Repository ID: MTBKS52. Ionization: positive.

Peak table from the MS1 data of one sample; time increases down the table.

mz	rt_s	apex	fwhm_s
735.684	1034	1.0e1	3
147.935	1034	9.9e0	5
577.552	1034	3.3e1	7
672.640	1034	3.3e1	6
487.371	1034	3.3e1	9
419.333	1034	2.8e1	2
684.648	1034	2.1e1	11
696.724	1034	1.3e1	5
105.960	1034	9.1e0	4
661.642	1035	3.0e1	9
570.465	1035	2.6e1	4
575.408	1035	2.4e1	7
553.562	1035	2.3e1	10
522.491	1035	2.3e1	5
742.714	1035	1.5e1	7
562.537	1035	3.8e1	4
605.585	1035	3.7e1	6
690.686	1035	3.2e1	4
658.643	1035	3.0e1	3
670.617	1035	2.7e1	6
523.512	1035	1.9e1	3
705.687	1035	1.8e1	7
229.146	1035	1.4e1	9
542.577	1035	1.2e1	5
678.678	1036	3.7e1	14
642.607	1036	2.9e1	7
617.587	1036	2.7e1	4
665.691	1036	2.6e1	4
546.506	1036	2.5e1	4
631.597	1036	2.8e1	4
671.625	1036	2.1e1	7
158.969	1036	2.1e1	6
129.992	1036	1.9e1	14
443.339	1037	3.7e1	5
273.175	1037	3.6e1	7
616.585	1037	3.3e1	3
630.590	1037	2.5e1	3
421.343	1037	2.1e1	4
391.293	1037	1.9e1	5
740.710	1037	1.7e1	4
149.031	1037	7.6e0	4
649.644	1037	3.6e1	4
524.523	1037	3.0e1	15
548.520	1038	3.2e1	13
182.191	1038	3.1e1	7
217.109	1038	2.4e1	14
684.642	1038	2.3e1	3
746.714	1038	1.9e1	2
581.583	1038	3.2e1	14
535.503	1038	2.1e1	9
695.663	1038	1.7e1	3
780.734	1038	1.1e1	3
508.495	1039	2.4e1	17
531.388	1039	1.8e1	3
514.544	1039	1.4e1	5
490.434	1039	1.1e1	3
667.617	1039	2.7e1	4
574.544	1039	2.6e1	3
393.303	1039	1.4e1	7
444.341	1040	1.3e1	4
504.444	1040	8.8e0	4
569.588	1040	2.2e1	4
544.493	1040	1.8e1	8
599.534	1041	2.5e1	3
573.524	1041	2.5e1	5
149.938	1041	1.4e1	5
495.468	1041	9.9e0	3
443.347	1041	2.9e1	5
540.554	1041	2.8e1	3
226.956	1041	2.8e1	12
718.685	1041	2.5e1	8
570.491	1041	2.3e1	6
112.085	1041	1.0e1	3
560.510	1042	2.6e1	5
494.465	1042	1.6e1	4
754.752	1042	9.1e0	4
588.550	1042	3.3e1	4
597.514	1042	1.6e1	5
688.667	1043	3.3e1	3
273.177	1043	3.6e1	8
526.536	1043	3.5e1	6
668.633	1043	2.6e1	3
641.571	1043	1.3e1	3
605.581	1044	3.6e1	4
236.982	1044	1.1e1	4
607.595	1044	3.8e1	14
568.580	1044	3.6e1	5
562.535	1044	3.3e1	5
647.637	1044	3.1e1	5
685.634	1044	1.6e1	4
621.450	1044	1.4e1	8
701.692	1045	2.1e1	7
613.538	1045	1.8e1	4
532.492	1045	1.8e1	9
466.436	1045	1.3e1	4
105.958	1045	1.0e1	3
536.524	1045	3.0e1	5
614.553	1045	2.6e1	5
539.530	1045	2.5e1	12
157.089	1045	7.1e0	3
582.602	1046	3.7e1	6
567.563	1046	3.1e1	6
589.544	1046	2.8e1	3
583.613	1046	2.1e1	6
707.622	1046	1.2e1	4
170.098	1046	1.2e1	6
481.445	1046	1.0e1	5
631.601	1046	3.0e1	5
265.971	1046	2.9e1	9
708.692	1046	2.7e1	6
523.502	1046	2.4e1	7
729.691	1046	1.5e1	5
257.138	1046	7.9e0	6
510.516	1047	2.3e1	4
621.433	1047	1.5e1	8
393.295	1047	1.2e1	4
647.628	1047	2.8e1	3
682.662	1047	2.8e1	4
572.516	1047	1.8e1	3
735.734	1047	1.5e1	4
544.507	1047	1.4e1	5
149.933	1047	1.3e1	11
605.562	1048	3.6e1	4
642.596	1048	3.3e1	11
675.657	1048	2.7e1	4
525.522	1048	2.2e1	10
273.170	1048	3.7e1	9
645.607	1048	3.2e1	8
554.577	1049	3.8e1	9
609.619	1049	3.5e1	5
649.630	1049	3.3e1	5
616.585	1049	3.2e1	7
541.535	1049	2.0e1	5
550.537	1049	3.7e1	13
690.695	1049	3.5e1	3
641.578	1049	3.0e1	5
563.531	1049	2.4e1	4
391.287	1049	1.6e1	5
577.554	1050	3.7e1	7
745.676	1050	1.4e1	5
527.544	1050	1.3e1	5
509.506	1050	1.1e1	4
548.524	1050	3.2e1	14
549.515	1050	3.0e1	9
599.539	1050	2.2e1	4
468.455	1050	1.1e1	5
590.570	1051	3.7e1	6
646.630	1051	3.7e1	5
704.689	1051	3.2e1	4
600.554	1051	2.8e1	10
522.511	1051	2.2e1	8
604.576	1051	3.8e1	3
690.675	1051	3.4e1	5
534.502	1051	2.8e1	3
656.615	1051	2.3e1	4
614.577	1051	2.2e1	5
629.583	1052	3.7e1	10
579.568	1052	3.5e1	4
626.584	1052	2.7e1	4
602.572	1052	3.6e1	4
591.565	1052	2.8e1	4
668.633	1052	2.4e1	2
496.480	1052	2.2e1	2
602.561	1053	3.0e1	9
553.555	1053	2.3e1	3
574.526	1053	2.3e1	5
750.744	1053	2.3e1	4
561.516	1053	2.1e1	10
102.092	1053	1.6e1	14
500.535	1053	1.0e1	4
315.181	1053	8.1e0	3
510.509	1053	2.2e1	7
443.342	1053	2.1e1	5
546.504	1053	2.1e1	7
508.487	1053	1.9e1	8
748.700	1053	1.7e1	7
183.196	1053	1.0e1	5
576.556	1054	3.4e1	6
736.710	1054	2.4e1	3
551.537	1054	2.4e1	5
764.726	1054	1.3e1	5
660.642	1054	3.7e1	4
525.518	1054	1.9e1	4
544.505	1054	1.6e1	5
782.705	1054	1.4e1	6
630.588	1055	3.0e1	5
482.825	1055	8.1e0	4
645.619	1055	2.4e1	4
128.145	1055	2.2e1	4
523.490	1055	1.8e1	4
540.537	1056	3.3e1	4
531.406	1056	1.8e1	4
301.165	1056	1.3e1	5
197.986	1056	1.2e1	3
624.627	1056	3.7e1	5
609.615	1056	3.5e1	5
564.544	1056	3.1e1	4
141.141	1056	2.9e1	3
413.271	1056	2.7e1	4
512.523	1056	1.7e1	7
521.486	1056	1.6e1	7
145.986	1057	2.7e1	5
661.655	1057	2.6e1	3
597.513	1057	2.0e1	4
577.544	1057	3.5e1	6
675.641	1057	3.4e1	5
613.552	1057	2.4e1	8
573.513	1057	2.2e1	5
761.705	1057	2.1e1	5
537.931	1057	2.0e1	5
683.618	1057	1.7e1	6
588.548	1058	3.2e1	8
637.631	1058	3.1e1	4
721.626	1058	1.8e1	4
565.556	1058	3.4e1	5
634.873	1058	3.2e1	6
129.993	1058	3.0e1	11
682.646	1058	2.6e1	3
585.522	1058	1.7e1	5
699.640	1058	9.1e0	3
977.772	1058	8.1e0	4
686.644	1059	3.3e1	11
685.645	1059	2.4e1	9
719.633	1059	2.2e1	4
597.621	1059	2.0e1	7
736.678	1059	1.9e1	3
561.516	1059	1.8e1	3
773.814	1059	1.5e1	5
601.550	1059	3.4e1	4
575.530	1059	3.4e1	8
628.595	1059	2.4e1	5
605.908	1059	2.4e1	9
558.490	1059	1.4e1	8
524.523	1060	3.6e1	8
675.663	1060	2.9e1	4
487.378	1060	1.8e1	6
250.187	1060	1.3e1	6
469.931	1060	3.1e1	12
548.515	1060	2.7e1	7
770.857	1060	2.7e1	5
607.599	1061	3.7e1	3
579.568	1061	3.4e1	8
609.465	1061	3.4e1	7
546.520	1061	1.9e1	4
510.512	1061	1.8e1	5
569.603	1061	1.7e1	6
609.615	1061	3.0e1	4
707.691	1061	2.6e1	4
544.493	1061	1.6e1	6
524.836	1061	1.2e1	8
527.448	1061	1.2e1	4
631.583	1062	3.8e1	5
658.613	1062	3.5e1	3
600.542	1062	2.6e1	3
673.907	1062	1.8e1	4
518.478	1062	1.8e1	3
236.982	1062	1.1e1	4
630.594	1062	3.9e1	9
577.552	1062	3.8e1	7
538.534	1062	3.6e1	5
644.618	1062	3.4e1	7
672.643	1062	3.3e1	2
700.649	1062	3.1e1	3
401.941	1062	2.6e1	3
494.464	1062	1.5e1	8
647.616	1063	3.5e1	6
273.175	1063	3.4e1	10
534.499	1063	2.4e1	6
571.483	1063	1.8e1	4
788.714	1063	1.0e1	6
651.659	1063	2.8e1	6
565.545	1063	2.7e1	5
129.988	1063	2.5e1	6
519.463	1063	2.2e1	4
273.171	1064	3.3e1	7
671.623	1064	2.5e1	3
570.471	1064	2.1e1	4
699.672	1064	2.1e1	6
520.482	1064	1.8e1	6
215.123	1064	1.8e1	4
304.979	1064	1.6e1	7
598.634	1064	1.4e1	5
605.566	1064	3.7e1	6
557.490	1064	1.7e1	4
748.672	1064	1.5e1	5
617.575	1065	3.7e1	4
602.567	1065	3.3e1	4
663.665	1065	3.1e1	10
521.484	1065	2.0e1	5
635.639	1066	3.9e1	6
675.644	1066	3.1e1	3
549.522	1066	2.9e1	4
539.542	1066	2.0e1	7
591.566	1066	3.4e1	5
665.673	1066	3.2e1	5
546.509	1066	3.0e1	5
573.502	1066	2.6e1	4
686.642	1066	2.5e1	4
545.481	1066	1.8e1	4
569.585	1066	1.6e1	5
813.696	1067	1.6e1	4
656.607	1067	3.1e1	12
655.618	1067	2.8e1	4
637.661	1069	2.9e1	4
104.507	1069	3.1e1	2
389.823	1070	3.9e1	2
508.726	1070	3.1e1	4
124.962	1071	2.2e1	6
139.469	1071	2.0e1	4
126.967	1072	3.0e1	6
426.766	1072	1.7e1	4
158.004	1072	2.3e1	11
176.970	1072	1.5e1	5
592.648	1072	1.3e1	4
102.011	1072	8.7e0	3
456.759	1073	1.3e1	5
536.663	1073	1.1e1	3
133.927	1073	3.9e1	4
396.750	1073	3.8e1	4
133.932	1074	3.4e1	5
129.950	1074	1.8e1	4
371.838	1074	1.5e1	2
148.476	1075	1.3e1	8
302.901	1075	9.1e0	4
126.965	1075	3.3e1	9
288.889	1075	1.3e1	4
537.719	1075	1.2e1	4
143.960	1076	3.1e1	5
321.894	1077	9.1e0	4
179.001	1077	8.1e0	6
109.523	1077	7.1e0	7
137.988	1077	1.6e1	4
102.016	1077	8.1e0	4
477.730	1077	6.1e0	6
435.714	1077	6.1e0	4
217.863	1078	1.2e1	8
102.508	1078	1.0e1	5
206.434	1078	1.0e1	8
315.906	1078	6.1e0	5
110.960	1078	4.1e0	6
406.797	1079	2.7e1	4
136.463	1079	1.6e1	6
569.676	1079	8.1e0	4
508.723	1079	8.1e0	6
380.801	1079	5.1e0	4
230.882	1079	1.8e1	6
122.968	1079	9.1e0	10
274.341	1079	7.1e0	5
303.346	1079	6.1e0	4
512.826	1080	3.7e1	9
480.737	1080	3.6e1	10
263.873	1080	3.2e1	6
570.720	1080	1.4e1	3
110.520	1080	3.3e1	3
140.963	1080	2.3e1	5
238.378	1080	1.4e1	5
113.020	1080	9.1e0	6
186.426	1080	7.1e0	5
261.873	1081	1.9e1	5
478.734	1081	1.2e1	4
180.993	1081	1.1e1	5
109.026	1081	2.0e1	5
223.989	1081	1.6e1	4
125.971	1081	1.3e1	4
125.475	1081	8.1e0	5
102.504	1081	4.1e0	5
420.798	1082	1.2e1	4
183.992	1082	2.2e1	6
103.960	1082	9.1e0	9
361.802	1083	2.4e1	9
131.938	1083	1.4e1	4
178.998	1083	5.1e0	4
305.907	1083	2.3e1	5
125.966	1084	9.1e0	7
117.939	1084	2.4e1	8
238.374	1084	1.4e1	5
124.959	1084	8.3e0	8
298.825	1084	8.1e0	4
185.919	1085	1.0e1	6
270.892	1085	1.1e1	5
513.820	1085	8.1e0	4
112.957	1086	3.6e1	4
247.866	1086	2.3e1	4
100.010	1086	6.1e0	5
143.960	1086	3.3e1	5
147.975	1086	3.2e1	4
125.469	1086	7.1e0	6
145.938	1087	3.6e1	13
480.723	1087	2.9e1	4
289.894	1087	9.1e0	4
375.788	1087	7.1e0	3
239.893	1087	6.1e0	10
136.464	1087	1.0e1	5
134.473	1087	3.0e0	6
304.894	1088	2.6e1	2
100.508	1088	1.9e1	9
481.740	1088	1.2e1	5
180.989	1088	8.4e0	4
165.985	1088	7.1e0	7
263.872	1088	3.8e1	9
